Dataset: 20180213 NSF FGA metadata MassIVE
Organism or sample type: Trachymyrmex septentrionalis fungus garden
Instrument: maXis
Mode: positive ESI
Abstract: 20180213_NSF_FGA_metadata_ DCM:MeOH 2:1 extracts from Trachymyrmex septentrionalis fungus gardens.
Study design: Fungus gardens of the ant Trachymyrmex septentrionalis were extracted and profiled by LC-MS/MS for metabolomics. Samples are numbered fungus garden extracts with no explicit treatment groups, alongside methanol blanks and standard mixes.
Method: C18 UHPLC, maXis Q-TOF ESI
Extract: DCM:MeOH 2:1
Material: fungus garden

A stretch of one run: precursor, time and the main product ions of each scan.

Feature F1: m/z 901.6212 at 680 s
173.1625(28);193.9389(15);211.0960(24);429.0956(19);503.2430(17);537.3673(15);543.2332(17);563.2272(15);590.2509(14);595.0660(19);605.2387(13);617.0465(13);622.2095(22);622.2450(15);623.2601(27);624.2739(12);670.5079(13);679.5028(17);831.0206(12);851.6093(15);875.8982(12);883.5417(15);893.1255(22);897.7472(20);898.6188(16);899.2543(14);899.6698(15);901.6299(100)

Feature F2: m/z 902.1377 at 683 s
226.1181(14);534.2097(20);577.5161(15);579.8406(14);605.2126(12);605.2567(67);606.2603(9);607.2454(14);622.2551(14);623.2554(100);624.2553(52);625.2484(8);698.2625(11);758.8280(13);760.4904(10);764.8953(9);786.5475(10);815.0337(15);837.9946(15);838.3060(12);852.3361(17);862.9827(12);868.5209(20);902.1450(76)

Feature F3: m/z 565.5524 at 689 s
255.0600(6);281.2884(6);282.0392(5);282.2145(7);282.2807(100);282.3339(8);283.2779(20);284.2487(4);284.2988(13);299.3070(12);300.2996(4);300.3755(8);309.3221(19);310.3120(52);310.3575(9);311.2974(4);311.3240(20);328.3462(3);345.0035(6);483.9880(5);547.5375(5);563.3191(3);563.3649(4);563.5258(3)

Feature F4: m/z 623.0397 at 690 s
142.9400(19);248.9887(13);269.9413(17);283.9105(15);287.9194(18);309.9551(15);329.9508(19);331.9507(20);333.9544(15);343.2264(13);351.9789(16);352.9327(13);354.9426(25);373.9620(16);393.9724(24);394.9753(21);395.9738(15);413.9731(17);455.9802(40);476.0068(21);477.9520(22);477.9899(53);540.0068(100);558.0190(19);559.0180(15);602.0152(18);602.0535(12);623.0414(72)

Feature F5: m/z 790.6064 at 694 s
95.0827(5);198.9856(6);286.1514(4);312.2369(4);340.2864(5);380.3253(3);420.2667(24);421.2849(6);517.2682(5);535.3692(3);577.5196(3);587.5358(3);598.4597(4);683.4409(4);699.4595(6);701.5752(5);722.6238(100);723.6185(38);724.6265(26);728.6492(5);742.3470(4);746.5104(3);786.4165(3);787.6034(4);787.8521(7);788.1878(7);788.5696(4);788.6332(3)

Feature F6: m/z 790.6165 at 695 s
120.9880(6);124.0351(2);146.0177(5);188.0634(2);302.2178(2);337.2448(2);347.2179(2);365.0800(2);420.2661(19);421.2919(3);438.3613(2);506.3740(2);519.4082(2);587.5646(2);693.3322(3);722.2698(2);722.5529(8);722.6268(100);722.9080(3);723.5425(4);723.6299(52);724.4460(3);724.6236(10);725.6183(4);727.0299(2);787.5951(2);788.8746(2);789.0156(2)

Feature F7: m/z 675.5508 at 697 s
107.9643(14);109.1150(17);431.2519(10);445.4282(16);548.0526(7);561.4265(5);563.4155(10);564.4218(9);590.3795(10);628.0234(9);672.3204(12);673.4534(9);673.5369(53);675.5514(100)

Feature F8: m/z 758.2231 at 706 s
149.0391(40);149.0656(14);162.9693(14);167.0547(39);208.0241(17);209.1338(14);221.0730(14);225.0445(21);226.0481(22);281.0540(61);282.0450(23);283.0732(14);285.0205(32);299.0613(100);299.1057(27);300.0619(18);321.1706(14);325.2694(17);338.2377(18);341.0316(29);342.9937(17);355.0716(32);357.0992(17);359.0925(13);399.9855(14);477.4180(16);503.1110(14);531.2844(13)

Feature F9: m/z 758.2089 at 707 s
147.0682(29);149.0360(19);167.0592(16);195.0656(20);221.0755(24);225.0465(25);239.0958(32);240.0950(16);265.0239(16);267.9758(23);281.0528(77);281.0822(48);282.0557(17);285.0139(16);299.0704(100);324.0746(17);341.0223(35);343.0241(18);358.0675(17);359.0242(24);359.0470(29);360.0324(19);415.0472(35);417.0281(17);477.3563(19);497.4003(22);503.1385(17);646.0980(17)

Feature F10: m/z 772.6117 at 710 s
118.0401(17);162.0915(17);184.0720(17);346.3083(10);353.2633(11);405.3085(9);408.8974(10);409.8604(7);412.0256(5);423.1821(10);423.4026(11);602.4274(15);698.1423(5);698.5972(8);704.6238(100);705.6368(58);706.6204(8);706.6639(19);729.5558(10);735.3917(14);740.5317(12);747.0446(10);763.7117(11);769.5613(11);769.6462(11);770.0526(12);770.5242(7);770.5981(9)

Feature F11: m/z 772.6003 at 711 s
247.0413(8);293.0927(13);337.1670(7);360.2614(9);454.2029(9);470.4267(8);477.2731(8);496.7472(11);622.0483(11);633.4855(12);683.9850(9);699.5372(13);703.3387(14);704.6144(100);704.6737(55);704.7283(20);705.5400(9);705.6010(36);705.7109(9);705.7568(9);706.6069(47);706.7351(7);725.1950(11);727.5584(8);753.5916(12);769.1344(9);770.5778(6);770.6442(9)

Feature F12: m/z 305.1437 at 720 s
187.9595(22);221.8844(42);232.9881(15);261.1143(36);263.1505(40);303.1450(100)

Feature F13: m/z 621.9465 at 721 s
207.9592(26);243.9507(21);269.9700(40);287.9712(29);311.9170(27);331.9326(41);352.0008(27);373.9849(24);394.0093(75);394.9688(25);412.0120(21);413.9256(31);413.9557(23);455.9235(26);455.9832(32);456.0204(25);456.0519(25);477.9450(35);477.9820(37);497.9565(23);539.9351(77);539.9808(100);540.0583(37);557.9540(38);558.0306(26);558.0723(35);619.3668(28);619.4277(28)

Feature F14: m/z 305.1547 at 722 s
182.0707(50);235.9046(71);303.1461(100)

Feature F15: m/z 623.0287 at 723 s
164.9612(12);183.9371(11);186.9508(11);225.1113(11);226.9456(12);267.9405(15);269.9487(12);310.0203(12);328.3466(12);331.9534(23);351.9431(14);374.0157(10);393.9683(31);411.9842(18);415.9786(22);435.9786(12);449.1597(11);455.9836(15);475.9936(20);477.9927(39);479.0120(11);540.0090(100);541.0009(11);541.0368(22);550.2037(12);557.9799(13);620.2498(15);623.0302(68)

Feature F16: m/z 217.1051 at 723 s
132.0820(12);161.0963(10);174.1056(10);199.1271(10);217.1038(100)

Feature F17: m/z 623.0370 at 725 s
179.1826(9);204.9718(9);208.9909(10);270.9693(12);289.9431(22);290.9259(12);291.9452(16);308.9330(8);331.9584(17);364.9749(9);393.9687(21);411.9764(8);413.9738(11);415.9727(9);437.4963(10);455.9892(25);475.9918(18);477.9892(30);478.9960(8);491.2955(9);493.9949(9);540.0079(84);540.9979(10);557.9416(10);558.0127(28);578.2599(10);621.4377(9);623.0421(100)

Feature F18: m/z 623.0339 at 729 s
125.9922(11);186.9703(13);229.9287(15);269.9359(16);274.9395(10);289.9506(22);290.9202(14);331.9463(10);351.9539(13);353.9656(10);371.9688(11);393.9420(11);393.9846(37);413.9917(15);414.9714(10);415.9506(12);415.9794(23);455.9998(38);456.0668(18);457.9940(13);476.0067(19);477.9948(36);478.0445(14);478.9810(13);540.0115(100);540.0866(20);541.0167(15);558.0079(50)

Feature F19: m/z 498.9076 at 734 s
158.9618(79);159.9442(11);160.0195(5);180.0743(12);184.8804(8);223.1281(11);226.9456(100);227.0424(10);252.8798(8);337.1671(10);388.2057(14);423.4380(8);429.2875(10);431.8629(10);433.0080(6);496.5630(7);497.2307(6)

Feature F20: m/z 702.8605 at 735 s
148.0709(7);148.8683(7);149.1596(9);158.0386(9);158.9610(12);158.9814(10);221.2652(5);226.9452(100);226.9888(31);227.9283(6);227.9848(10);234.9742(8);275.1431(6);294.8687(15);294.9788(6);307.0436(8);362.8925(6);362.9220(17);363.8900(6);379.3624(10);398.3068(6);401.9560(6);430.9086(5);483.2795(8);578.2797(6);595.9409(8);631.3104(6);699.4451(7)

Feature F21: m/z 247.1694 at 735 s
98.0943(8);110.0705(9);123.0962(7);124.0848(100);125.0815(6);132.0944(7);137.1312(8);148.0788(21);148.1127(8);149.0902(9);149.1139(7);152.1070(8);162.1162(10);162.1364(8);164.1459(14);165.1199(8);173.1296(8);178.1012(6);187.1456(7);188.1112(7);189.1215(11);190.1010(7);192.1284(6);201.1652(7);227.0978(9);230.1799(8);245.1285(6);245.1457(7)

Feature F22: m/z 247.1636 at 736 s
107.0527(8);120.9431(8);123.0889(12);124.0855(100);125.0856(14);148.0842(32);148.1174(7);163.1196(7);165.1087(9);168.0859(9);177.1050(8);185.1272(10);187.0891(8);187.1413(6);188.0936(6);188.1288(3);201.9102(7);202.1117(7);203.1567(6);205.1439(6);222.1647(14);245.1774(3);245.2721(5)

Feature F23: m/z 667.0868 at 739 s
148.0387(5);212.8430(5);289.1189(5);300.7743(5);313.1642(6);338.9508(4);342.8489(6);383.2305(3);395.9768(5);411.9861(4);419.0045(4);453.4050(4);470.4911(5);471.0664(4);477.9823(8);526.7406(5);540.0029(14);541.0253(6);549.4744(4);558.0151(4);563.5757(5);621.9011(4);622.0186(100);622.1407(5);623.0055(22);623.1018(4);624.0253(8);624.0929(3)

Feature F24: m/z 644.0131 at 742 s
139.0841(12);158.9738(13);201.9841(7);246.0042(14);320.8108(11);360.0183(17);369.6894(16);380.2684(13);383.6650(17);396.7011(6);416.9023(14);465.1833(16);487.8645(12);535.9562(18);586.0022(11);608.6083(6);644.0174(100)

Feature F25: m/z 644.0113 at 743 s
107.0508(9);143.9518(9);202.8706(10);240.8311(9);242.8605(9);249.0605(9);267.9486(9);286.9053(9);290.3053(14);294.8692(9);337.8566(9);338.8474(7);343.8368(9);351.9654(9);388.7057(9);402.8619(7);429.7785(15);431.6577(9);445.0425(8);458.0502(9);459.8621(7);475.5242(8);477.0051(9);492.9454(7);500.6718(10);563.8758(9);596.4271(9);644.0137(100)

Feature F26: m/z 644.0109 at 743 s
174.9605(71);190.8949(59);222.8483(77);228.8247(55);232.8863(60);237.8748(71);245.0237(100);277.7983(40);280.8770(40);284.8952(56);301.0238(51);334.7798(48);339.0067(48);357.7650(38);369.0105(33);371.9944(79);417.7673(31);438.9749(62);439.6957(33);460.9810(32);469.9450(63);475.1259(39);478.2130(70);527.3489(41);537.7119(37);555.6070(49);562.7153(40);562.9456(59)

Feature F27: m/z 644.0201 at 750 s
156.9884(100);170.8635(61);172.8609(49);230.8241(68);244.0400(65);248.9118(50);289.9334(50);297.8298(46);300.9499(52);303.8312(65);318.8510(48);334.8470(67);342.8882(56);360.8754(50);362.9138(59);380.8975(65);408.7145(52);411.1275(54);417.7689(46);441.9127(55);450.8015(65);474.7937(52);511.2059(74);541.9941(68);544.1630(57);548.5059(80);586.8604(52);603.0282(52)

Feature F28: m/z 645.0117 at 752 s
124.1138(58);179.0493(81);199.0926(80);200.8723(72);202.8985(68);218.9448(58);230.8837(53);232.9343(64);254.8902(57);266.9233(100);273.9089(69);282.8942(72);287.8466(68);305.8943(57);358.0350(68);365.0101(65);374.8797(93);458.8369(77);489.2026(84);495.6916(85);502.6896(67);524.8306(57);536.6564(98);562.6302(70);601.9879(53);603.0450(50);618.6403(66);640.0634(50)

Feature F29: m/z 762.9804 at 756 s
347.7909(8);413.9764(12);438.0190(8);477.9880(9);480.7498(8);540.0125(13);540.9960(9);582.0164(10);582.0542(10);601.9383(8);602.0252(21);622.0293(12);655.9516(9);675.9598(13);677.8541(9);677.9636(84);678.0636(22);678.9734(14);695.9150(13);695.9665(24);696.0495(17);696.9651(10);701.9409(9);705.9857(11);721.9470(100);722.9393(27);739.9593(38);740.9398(9)

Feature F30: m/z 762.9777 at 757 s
230.8788(10);290.9334(8);393.9529(10);435.9767(7);439.9907(7);455.9644(8);539.9044(7);539.9853(14);566.0030(8);592.8625(7);602.0079(46);629.0540(7);657.9587(12);670.7393(8);675.9556(9);676.2148(7);676.9635(7);677.8434(8);677.9492(100);678.9454(9);695.9670(46);701.9424(9);705.9492(10);705.9810(9);719.9378(9);721.9557(65);722.9567(23);739.9564(23)

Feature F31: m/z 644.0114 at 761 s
145.0158(9);190.8732(9);209.9672(6);246.8569(7);282.9427(8);353.9654(7);378.7873(8);378.8905(8);391.7534(6);439.9953(6);456.0224(9);460.7748(6);472.8473(5);480.8623(7);484.6710(11);499.0034(5);512.4734(8);516.6613(7);535.5819(5);536.7800(10);582.0117(8);601.9681(5);602.0447(13);621.9875(5);622.0332(8);639.9870(6);640.8422(6);644.0170(100)

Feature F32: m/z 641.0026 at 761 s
188.0053(21);230.8869(43);248.9130(30);303.0329(29);318.7869(12);342.8092(18);347.8680(25);348.0207(44);370.8675(17);392.8735(18);403.3646(18);474.3379(19);491.6557(23);498.7855(20);542.1801(32);546.4390(17);547.0529(15);552.7054(19);562.0158(18);572.0391(19);582.0173(38);591.0118(13);593.3268(12);601.8747(19);602.0250(100);622.0222(15);623.0510(12);641.0070(36)

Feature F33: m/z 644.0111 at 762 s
171.0914(8);248.9032(8);253.2963(6);286.1060(7);290.7974(9);308.7619(7);350.8288(7);403.1548(6);415.6602(8);432.7876(7);443.1649(5);469.7329(8);480.9975(5);490.1124(7);491.7402(9);507.1581(11);518.0165(7);519.6505(6);540.0211(6);547.7088(6);579.6354(5);579.9545(6);602.0203(29);617.9918(9);619.9633(6);622.0304(15);622.0904(11);644.0043(100)

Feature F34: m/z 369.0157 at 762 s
115.9599(76);131.9270(57);132.9262(75);132.9719(100);144.9268(67);175.0451(72);212.8711(65);220.8644(79);253.9055(93);260.8878(79);267.9764(92);284.3119(65);285.8138(61);290.9735(83);303.0471(69);323.2306(98);329.9995(67);331.9291(57);342.2407(72)

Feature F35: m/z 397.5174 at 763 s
108.0180(7);113.9620(8);115.9581(100);117.9653(7);133.9677(55);136.9529(8);169.0334(6);230.8851(8);245.9347(9);277.9729(10);295.9918(8);297.9600(7);298.9713(11);305.9782(7);306.9782(10);307.9825(6);309.9825(7);316.9797(9);317.9893(6);318.9783(14);328.9749(12);333.9522(7);337.0083(9);337.9966(8);338.9832(11);352.0152(6);373.9560(8);395.9784(7)

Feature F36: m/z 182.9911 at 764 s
97.9706(100);98.9661(5);100.9398(7);102.9401(6);113.9680(25);115.9695(4);115.9854(11);116.0108(6);116.9839(12);118.9479(18);119.0047(4);124.9288(6);126.9675(5);127.9815(9);128.9375(10);131.9254(6);131.9818(5);132.0162(4);134.9752(7);136.9466(4);136.9605(8);137.9559(4);141.9645(40);149.9994(6);153.0051(5);153.1035(5);157.9634(4);159.9785(6)

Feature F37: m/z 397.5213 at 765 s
113.9410(10);113.9592(11);115.9617(100);115.9847(10);133.9792(47);220.8659(9);274.8246(9);286.9898(9);287.9955(9);289.9786(11);295.9649(10);298.9858(13);307.9894(16);316.9680(9);328.9839(9);336.9878(12);337.9697(9);349.0105(9);349.9693(10);367.9713(9);395.9884(9)

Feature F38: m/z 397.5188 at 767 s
113.9651(24);115.9602(100);116.9624(9);118.9454(8);133.9689(26);148.0560(9);151.9816(8);191.0817(8);208.9521(9);210.9186(11);227.9288(11);229.9263(9);247.9317(16);251.9270(9);269.9378(18);277.9688(13);285.9794(8);287.9981(14);291.9444(17);307.9542(16);308.7855(9);311.9459(11);326.9722(11);353.9693(9);355.9212(8);371.9677(9);373.9698(17);375.9496(15)

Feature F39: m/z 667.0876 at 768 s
289.9400(1);393.9726(1);415.9649(1);455.9834(2);457.9731(1);475.9846(2);477.9788(3);540.0031(11);541.0143(2);558.0143(3);602.0205(1);602.0567(1);622.0322(100);622.1562(1);622.9022(2);623.0351(12);624.0319(3)

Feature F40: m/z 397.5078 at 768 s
113.9606(8);115.9600(100);115.9884(7);133.9684(38);134.9682(12);154.9625(10);212.1043(7);256.9576(11);271.9813(8);277.9730(8);287.9688(8);298.9680(6);307.0142(10);308.9963(9);318.0017(13);318.9860(7);326.9942(7);327.9894(12);329.0065(19);331.0078(11);331.9495(9);339.0017(9);339.9892(7);347.0269(7);351.9622(8);352.9997(8);373.9601(10);393.9764(15)

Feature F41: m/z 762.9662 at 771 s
139.0496(15);355.9315(8);380.9061(10);385.7957(8);539.9839(11);602.0089(18);602.0865(10);623.0449(10);677.9686(54);679.0214(9);679.9873(8);693.9862(11);695.9774(34);696.9925(12);711.9075(12);719.9497(10);720.9551(20);721.8406(12);721.9372(45);721.9865(100);722.9661(14);737.9629(9);738.0214(9);739.9100(20);739.9664(67);740.0625(16);740.9517(13);740.9977(16)

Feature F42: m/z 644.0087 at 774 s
186.9575(3);225.1020(10);248.0058(5);248.9032(4);278.0170(7);310.9547(6);331.9561(7);375.9679(7);392.9759(3);394.1483(3);415.1470(9);432.9400(6);473.8439(8);475.7780(6);489.1238(6);520.0170(9);522.0075(4);527.6552(6);530.8436(6);542.0478(8);577.8718(5);580.0100(6);602.0242(37);603.0350(7);619.9603(4);622.0278(3);639.9622(6);644.0154(100)

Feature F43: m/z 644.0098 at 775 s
228.8985(17);311.9518(19);364.8058(15);395.9651(17);460.6795(18);475.8271(23);478.7831(20);481.1839(22);495.9884(14);511.9490(14);516.7385(15);517.9571(14);519.9782(14);521.9809(14);537.9962(30);538.7057(14);540.0335(15);558.7170(16);561.9973(15);582.0429(14);599.8846(15);602.0233(100);603.0829(37);603.9980(13);621.9677(15);622.0252(29);630.9733(15);639.9703(16)

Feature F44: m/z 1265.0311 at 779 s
492.7140(10);621.9254(9);622.0280(16);623.7842(11);623.8155(8);644.0089(72);644.0608(100);644.9477(7);645.0105(10);645.0656(14);646.0933(14);739.9656(9);860.4517(8);868.8242(5);892.9844(9);901.3072(14);908.8871(4);934.4417(8);950.2569(7);1022.4683(5);1056.3951(6);1071.4532(4);1162.5348(4);1213.8137(4);1244.0358(6)

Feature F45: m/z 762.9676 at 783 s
140.0394(5);383.1193(6);487.9560(6);584.0502(5);602.2242(5);622.0468(6);675.9795(8);677.9219(6);677.9680(23);678.0339(21);678.9679(9);680.0332(5);693.9407(5);696.0062(18);705.9988(6);712.9562(6);720.0124(6);721.9673(100);722.0686(7);722.9265(6);723.9689(5);726.7902(6);737.8088(5);737.9938(7);739.9662(29);740.0292(18);740.1228(6);740.9722(7)

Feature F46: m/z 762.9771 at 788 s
132.9900(8);204.9483(10);252.9926(8);422.8864(9);425.8817(7);462.9129(7);477.9789(13);519.9935(8);540.0004(27);544.3320(9);547.9790(9);564.0186(11);602.0158(27);602.0685(15);603.0488(11);622.0212(11);623.0163(11);657.9640(9);675.9450(7);677.6514(7);677.9599(100);678.9404(11);678.9783(21);695.9681(31);713.9908(8);721.9478(48);722.9658(9);739.9683(19)

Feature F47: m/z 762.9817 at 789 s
328.9582(10);400.7798(11);415.0676(12);482.0183(12);502.0112(10);539.9971(12);540.0860(14);564.0187(10);596.9163(11);600.4350(12);602.0312(37);603.0558(16);622.0223(23);640.8676(11);675.9796(13);677.0434(11);677.9566(82);678.0163(33);678.9482(18);679.0028(18);680.0998(15);695.9652(32);701.9510(15);719.9445(14);720.9519(10);721.9473(100);721.9992(24);739.9735(20)

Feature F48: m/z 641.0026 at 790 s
123.0071(14);265.0656(14);299.9818(12);336.7679(9);373.9875(15);393.9774(13);518.0090(21);518.8893(11);521.9911(11);538.0273(16);540.0123(32);558.0218(16);582.0387(31);602.0197(100);617.9613(7);621.9754(11);622.0333(15)

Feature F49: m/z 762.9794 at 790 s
288.9272(11);311.9677(15);393.9735(20);394.9768(12);404.9703(9);520.0101(10);529.2731(12);534.8358(10);540.0036(48);602.0073(38);602.0360(32);641.9396(11);675.9581(14);677.9108(12);677.9710(100);678.9074(13);678.9701(24);679.9370(11);679.9957(10);693.9915(11);695.9832(40);721.9500(88);722.9612(44);726.9811(10);729.9438(15);739.9233(18);739.9713(15);740.9819(16)

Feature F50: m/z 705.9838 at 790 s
270.3214(4);270.9426(9);497.7796(10);500.9280(6);507.7358(6);515.9360(4);541.0351(5);563.8539(6);570.6378(6);584.9965(5);589.0447(5);602.0249(22);603.0104(6);611.8907(8);625.0900(6);643.9893(90);644.0328(100);644.4187(3);644.9637(10);645.0114(16);646.0422(6);652.0316(11);675.9755(4);680.0040(5)

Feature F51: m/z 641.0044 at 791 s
328.9976(4);397.9511(11);412.8677(6);415.9761(8);448.8365(8);469.1101(12);472.9983(4);517.9755(6);518.0063(8);523.0507(7);540.0099(14);545.0203(3);582.0007(11);583.0280(5);601.9589(10);602.0242(100);602.3755(5);602.7166(4);603.0439(11);603.8360(3);619.9648(5)
